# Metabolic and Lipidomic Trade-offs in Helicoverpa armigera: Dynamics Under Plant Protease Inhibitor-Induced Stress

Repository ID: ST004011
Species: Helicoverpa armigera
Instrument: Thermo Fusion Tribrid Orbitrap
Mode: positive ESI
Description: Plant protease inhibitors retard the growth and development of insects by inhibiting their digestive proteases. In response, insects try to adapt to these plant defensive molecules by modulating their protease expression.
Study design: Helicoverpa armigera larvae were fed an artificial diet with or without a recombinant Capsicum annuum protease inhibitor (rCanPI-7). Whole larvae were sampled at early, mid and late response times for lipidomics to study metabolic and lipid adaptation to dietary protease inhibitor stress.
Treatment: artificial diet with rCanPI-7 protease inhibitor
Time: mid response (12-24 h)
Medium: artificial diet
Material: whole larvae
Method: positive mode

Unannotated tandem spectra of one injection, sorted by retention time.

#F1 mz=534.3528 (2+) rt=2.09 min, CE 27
```text
87.044;0.04
89.059;0.13
95.085;0.01
99.044;0.03
111.044;0.02
131.070;0.02
133.085;0.15
155.069;0.03
173.080;0.01
173.498;0.01
175.095;0.02
177.111;0.05
219.121;0.01
221.137;0.01
227.199;1.00
228.202;0.04
241.135;0.01
283.173;0.01
305.158;0.01
807.454;0.02
```

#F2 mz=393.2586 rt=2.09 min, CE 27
```text
376.256;0.03
393.258;1.00
```

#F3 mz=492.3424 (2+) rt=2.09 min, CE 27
```text
87.044;0.04
89.059;0.19
95.085;0.01
102.067;0.01
109.101;0.01
131.070;0.02
133.085;0.22
173.498;0.02
175.095;0.02
177.111;0.08
183.173;0.02
184.072;0.03
207.100;0.01
208.104;0.01
221.137;0.02
227.199;1.00
228.202;0.07
229.205;0.01
475.403;0.01
723.431;0.02
740.457;0.01
```

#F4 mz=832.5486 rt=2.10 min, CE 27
```text
87.044;0.04
89.059;0.11
90.063;0.02
99.044;0.04
111.043;0.03
133.085;0.09
134.088;0.02
155.069;0.02
156.072;0.02
177.111;0.02
184.072;0.01
227.199;1.00
228.202;0.67
229.205;0.18
271.225;0.01
```

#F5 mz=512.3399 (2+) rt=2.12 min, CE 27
```text
87.044;0.04
89.059;0.15
95.085;0.02
99.044;0.03
109.101;0.01
111.044;0.02
117.090;0.01
131.070;0.02
133.085;0.17
155.069;0.04
173.080;0.01
173.501;0.01
175.096;0.01
177.111;0.05
199.096;0.01
217.106;0.01
219.121;0.01
227.199;1.00
228.202;0.05
243.121;0.01
261.132;0.01
283.173;0.01
305.158;0.01
327.199;0.01
763.428;0.02
```

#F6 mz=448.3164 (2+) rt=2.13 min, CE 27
```text
83.085;0.01
85.101;0.01
87.044;0.03
89.059;0.23
95.085;0.03
109.101;0.02
131.070;0.02
133.085;0.27
173.502;0.01
175.095;0.01
177.111;0.10
183.173;0.02
221.137;0.02
227.199;1.00
228.202;0.05
635.380;0.02
679.411;0.01
```

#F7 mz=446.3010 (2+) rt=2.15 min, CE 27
```text
81.069;0.01
85.101;0.01
87.044;0.05
89.059;0.14
95.085;0.03
99.044;0.05
109.101;0.02
111.044;0.03
125.059;0.01
131.070;0.02
133.085;0.15
155.069;0.05
173.080;0.02
175.096;0.01
177.111;0.04
183.173;0.01
195.122;0.01
199.095;0.02
227.199;1.00
228.203;0.04
239.147;0.02
243.121;0.01
261.132;0.01
287.147;0.01
331.172;0.01
359.026;0.01
360.027;0.05
631.350;0.03
675.373;0.01
```

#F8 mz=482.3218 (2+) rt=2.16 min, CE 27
```text
86.096;0.01
184.072;1.00
227.199;0.01
464.311;0.03
482.321;0.05
```

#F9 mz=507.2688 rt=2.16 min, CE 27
```text
104.106;0.01
184.072;0.03
185.076;0.01
359.180;0.01
371.160;0.01
507.268;1.00
```

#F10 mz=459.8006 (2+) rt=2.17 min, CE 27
```text
87.044;0.04
89.059;0.15
90.620;0.03
95.085;0.03
96.459;0.03
97.484;0.02
107.826;0.03
109.100;0.04
110.560;0.03
133.085;0.19
153.900;0.03
155.070;0.03
173.502;0.17
175.095;0.03
197.020;0.04
227.199;1.00
228.202;0.05
247.784;0.03
310.802;0.03
389.222;0.03
406.829;0.03
406.912;0.05
567.643;0.03
```

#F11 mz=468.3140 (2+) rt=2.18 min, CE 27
```text
87.044;0.04
89.059;0.13
95.085;0.02
99.044;0.04
104.106;0.09
109.101;0.02
111.044;0.02
125.059;0.01
131.070;0.02
133.085;0.15
155.069;0.04
173.080;0.02
175.096;0.02
177.111;0.04
183.173;0.02
184.072;0.37
199.095;0.01
217.105;0.01
219.121;0.01
227.199;1.00
228.203;0.04
239.147;0.02
243.121;0.01
261.131;0.01
283.173;0.02
287.147;0.01
305.158;0.01
450.295;0.03
675.377;0.03
```

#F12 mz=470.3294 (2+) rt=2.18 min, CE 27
```text
87.044;0.04
89.059;0.20
95.085;0.02
102.067;0.01
109.101;0.02
131.070;0.02
133.085;0.23
173.503;0.02
175.096;0.01
177.111;0.09
183.173;0.01
184.073;0.02
221.137;0.02
227.199;1.00
228.203;0.05
679.408;0.02
```

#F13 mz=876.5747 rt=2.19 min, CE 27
```text
83.049;0.02
86.096;0.01
87.044;0.04
89.059;0.12
90.063;0.02
99.043;0.04
104.106;0.01
111.043;0.02
124.843;0.01
125.059;0.02
133.085;0.08
146.981;0.02
155.069;0.04
156.073;0.02
173.936;0.01
175.095;0.01
177.111;0.02
184.072;0.04
185.160;0.01
227.199;1.00
228.203;0.58
229.206;0.14
337.271;0.01
348.109;0.01
367.886;0.01
372.187;0.01
483.244;0.05
542.319;0.02
558.294;0.02
```

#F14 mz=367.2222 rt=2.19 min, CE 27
```text
89.109;1.00
134.088;0.82
147.897;0.94
167.830;0.80
187.866;0.91
198.122;0.92
225.016;0.86
328.933;1.00
331.207;0.85
```

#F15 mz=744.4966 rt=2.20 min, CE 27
```text
87.043;0.03
89.059;0.08
90.062;0.01
99.044;0.04
111.043;0.03
125.059;0.01
133.085;0.07
134.088;0.03
146.981;0.01
155.069;0.05
156.072;0.01
177.111;0.01
227.199;1.00
228.202;0.73
229.205;0.26
483.246;0.02
```

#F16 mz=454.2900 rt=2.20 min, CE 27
```text
282.277;1.00
313.263;0.01
```

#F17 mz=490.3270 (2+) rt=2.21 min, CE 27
```text
83.085;0.01
85.101;0.02
87.044;0.04
89.059;0.13
95.085;0.02
97.101;0.02
99.044;0.02
109.101;0.01
111.044;0.02
111.117;0.02
129.054;0.01
131.069;0.01
133.085;0.15
135.080;0.01
149.095;0.02
153.090;0.02
155.069;0.04
165.090;0.02
173.080;0.02
173.505;0.01
175.095;0.01
177.111;0.05
183.173;0.02
195.101;0.03
199.095;0.01
207.100;0.92
227.199;1.00
228.202;0.04
287.147;0.01
305.157;0.01
337.271;0.03
397.190;0.02
431.214;0.01
431.386;0.05
473.396;0.27
719.403;0.03
```

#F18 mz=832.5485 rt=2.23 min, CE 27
```text
87.043;0.03
89.059;0.09
90.062;0.02
99.043;0.03
104.106;0.01
111.043;0.03
112.047;0.01
131.069;0.01
133.085;0.06
134.088;0.02
146.981;0.03
155.069;0.03
156.072;0.01
173.079;0.02
174.858;0.01
177.111;0.01
184.072;0.05
227.199;1.00
228.202;0.65
229.205;0.18
247.044;0.01
255.310;0.01
264.229;0.01
271.226;0.01
337.272;0.02
483.247;0.03
542.321;0.02
```

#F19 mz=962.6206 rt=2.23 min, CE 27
```text
87.044;0.03
89.059;0.10
99.043;0.03
111.043;0.02
125.059;0.01
133.085;0.07
155.069;0.03
177.111;0.02
184.072;0.02
185.776;0.01
227.199;1.00
271.225;0.02
337.271;0.09
349.060;0.01
362.236;0.01
406.190;0.01
406.238;0.01
406.270;0.01
483.246;0.02
485.699;0.01
518.954;0.01
568.195;0.01
```

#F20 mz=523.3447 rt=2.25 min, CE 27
```text
86.096;0.03
87.099;0.01
104.107;0.01
124.999;0.01
184.072;1.00
185.076;0.55
186.077;0.66
187.080;0.15
338.275;0.04
505.335;0.03
523.346;0.02
```

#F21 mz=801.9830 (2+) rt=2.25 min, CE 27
```text
86.096;0.07
104.106;0.01
146.981;0.32
173.501;0.08
337.272;0.11
359.253;0.04
405.471;0.01
483.204;0.01
483.245;0.80
484.249;0.07
542.318;1.00
543.322;0.11
1061.651;0.01
```

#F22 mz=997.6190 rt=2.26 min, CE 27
```text
86.096;0.02
124.999;0.01
184.072;1.00
502.326;0.04
520.337;0.14
```

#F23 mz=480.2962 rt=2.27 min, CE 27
```text
81.070;0.03
82.073;0.01
83.085;0.02
93.070;0.01
95.085;0.04
96.089;0.02
97.101;0.02
107.085;0.01
109.101;0.02
110.104;0.01
121.101;0.01
123.116;0.02
133.101;0.01
265.242;0.01
308.293;0.13
337.272;0.27
338.275;0.21
339.278;1.00
```

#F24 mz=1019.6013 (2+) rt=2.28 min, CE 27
```text
86.096;0.03
146.981;0.10
173.499;0.03
184.072;0.06
337.272;0.03
359.254;0.02
483.245;0.51
520.335;0.02
542.318;1.00
```

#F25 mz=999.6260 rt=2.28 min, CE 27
```text
86.096;0.02
124.999;0.02
184.072;1.00
185.076;0.19
186.077;0.06
337.272;0.04
502.326;0.01
503.330;0.02
504.333;0.01
520.337;0.04
521.340;0.07
522.343;0.05
```

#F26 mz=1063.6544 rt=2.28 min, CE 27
```text
86.096;0.21
87.099;0.04
104.106;0.03
146.981;0.75
147.984;0.05
148.985;0.02
184.072;0.10
204.238;0.02
205.093;0.02
284.984;0.02
337.271;0.16
338.275;0.12
339.278;0.04
359.254;0.08
360.256;0.06
361.259;0.02
406.958;0.02
406.991;0.03
483.245;0.88
483.286;0.03
484.208;0.03
484.249;1.00
485.251;0.47
542.271;0.04
542.319;0.71
543.322;0.84
543.369;0.04
544.325;0.49
545.327;0.02
669.046;0.02
740.854;0.02
991.553;0.02
1011.919;0.02
1018.608;0.02
```

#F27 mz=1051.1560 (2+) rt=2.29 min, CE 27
```text
86.096;0.07
104.106;0.26
124.999;0.01
146.981;0.07
148.838;0.01
148.848;0.02
173.502;0.03
184.072;1.00
185.076;0.02
198.088;0.14
227.199;0.06
240.097;0.02
337.271;0.09
359.254;0.02
483.245;0.31
484.250;0.04
502.325;0.07
503.332;0.01
520.291;0.02
520.336;0.36
521.339;0.07
531.321;0.04
531.822;0.03
534.350;0.04
542.318;0.61
543.322;0.10
622.852;0.01
790.985;0.07
791.488;0.06
791.987;0.01
972.553;0.01
1039.667;0.04
1040.666;0.02
1051.149;0.09
1061.645;0.02
1062.648;0.02
```

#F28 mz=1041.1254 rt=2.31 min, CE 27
```text
86.096;0.02
104.107;0.01
124.999;0.01
184.072;1.00
185.076;0.11
198.088;0.01
502.327;0.02
503.330;0.02
520.337;0.09
521.341;0.09
```

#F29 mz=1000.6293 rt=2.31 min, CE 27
```text
86.096;0.03
124.999;0.02
184.072;1.00
185.076;0.25
186.077;0.14
187.080;0.02
337.272;0.05
338.275;0.04
503.330;0.02
504.333;0.01
520.337;0.03
521.340;0.06
522.343;0.06
523.346;0.04
```

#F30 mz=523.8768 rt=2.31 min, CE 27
```text
86.096;0.04
87.099;0.02
104.107;0.02
124.999;0.02
127.003;0.01
184.072;1.00
185.076;0.54
186.077;0.68
187.080;0.15
265.251;0.01
338.275;0.01
339.287;0.40
352.283;0.01
505.335;0.03
```

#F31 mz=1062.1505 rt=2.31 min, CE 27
```text
86.096;0.09
104.106;0.01
146.981;0.40
198.088;0.02
337.272;0.12
359.253;0.07
483.245;1.00
484.249;0.10
542.319;0.90
543.322;0.10
```

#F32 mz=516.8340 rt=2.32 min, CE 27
```text
104.106;0.15
106.041;0.11
123.972;0.10
132.012;0.10
133.100;0.45
136.939;0.15
146.981;0.15
147.079;0.17
148.837;0.22
148.847;0.20
148.859;0.11
148.870;0.12
179.981;0.80
271.281;0.13
319.191;0.20
455.185;0.59
457.230;0.37
473.195;1.00
474.198;0.24
```

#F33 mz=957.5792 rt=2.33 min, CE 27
```text
81.069;0.01
95.085;0.02
109.101;0.01
306.277;0.01
337.271;1.00
338.275;0.99
339.278;0.45
```

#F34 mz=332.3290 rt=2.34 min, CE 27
```text
91.054;0.25
173.500;0.02
240.267;0.29
332.329;1.00
```

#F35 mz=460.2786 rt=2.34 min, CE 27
```text
89.099;0.45
91.071;0.38
155.010;0.53
227.199;1.00
306.278;0.65
344.113;0.43
389.896;0.45
406.988;0.54
```

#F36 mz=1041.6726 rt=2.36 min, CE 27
```text
86.096;0.02
104.106;0.01
124.999;0.01
146.981;0.01
184.072;1.00
185.076;0.18
186.077;0.05
198.088;0.01
483.246;0.02
502.326;0.01
503.330;0.02
504.332;0.01
520.337;0.06
521.340;0.08
522.343;0.05
542.319;0.02
```

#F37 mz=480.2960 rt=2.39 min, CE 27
```text
81.070;0.03
82.073;0.01
83.085;0.02
95.085;0.04
96.088;0.02
97.101;0.02
109.101;0.02
110.104;0.01
121.101;0.01
123.116;0.01
265.242;0.01
308.293;0.31
337.272;0.28
338.275;0.21
339.278;1.00
```

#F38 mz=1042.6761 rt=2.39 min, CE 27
```text
86.096;0.04
104.106;0.02
124.999;0.01
146.981;0.03
184.072;1.00
185.076;0.24
186.076;0.13
187.080;0.01
483.245;0.04
484.248;0.03
503.331;0.02
504.334;0.01
520.337;0.04
521.340;0.08
522.343;0.07
523.345;0.04
542.318;0.03
543.322;0.02
```

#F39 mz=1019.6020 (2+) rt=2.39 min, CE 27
```text
86.096;0.03
104.106;0.02
146.981;0.09
173.503;0.02
184.072;0.06
337.271;0.03
359.253;0.02
483.245;0.49
520.336;0.01
542.318;1.00
```

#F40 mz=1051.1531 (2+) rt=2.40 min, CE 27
```text
86.096;0.08
92.238;0.02
104.106;0.48
111.767;0.02
116.811;0.02
136.826;0.02
146.981;0.11
173.503;0.04
175.600;0.02
184.072;1.00
198.088;0.15
227.199;0.06
337.271;0.11
460.095;0.02
475.962;0.02
483.245;0.32
484.248;0.04
486.850;0.02
502.326;0.07
520.337;0.34
520.378;0.03
521.340;0.06
531.321;0.06
534.352;0.07
542.318;0.68
543.322;0.11
554.083;0.02
622.272;0.03
663.714;0.02
790.987;0.15
791.488;0.09
791.986;0.02
1051.151;0.07
1061.642;0.05
1523.030;0.02
1795.218;0.02
```
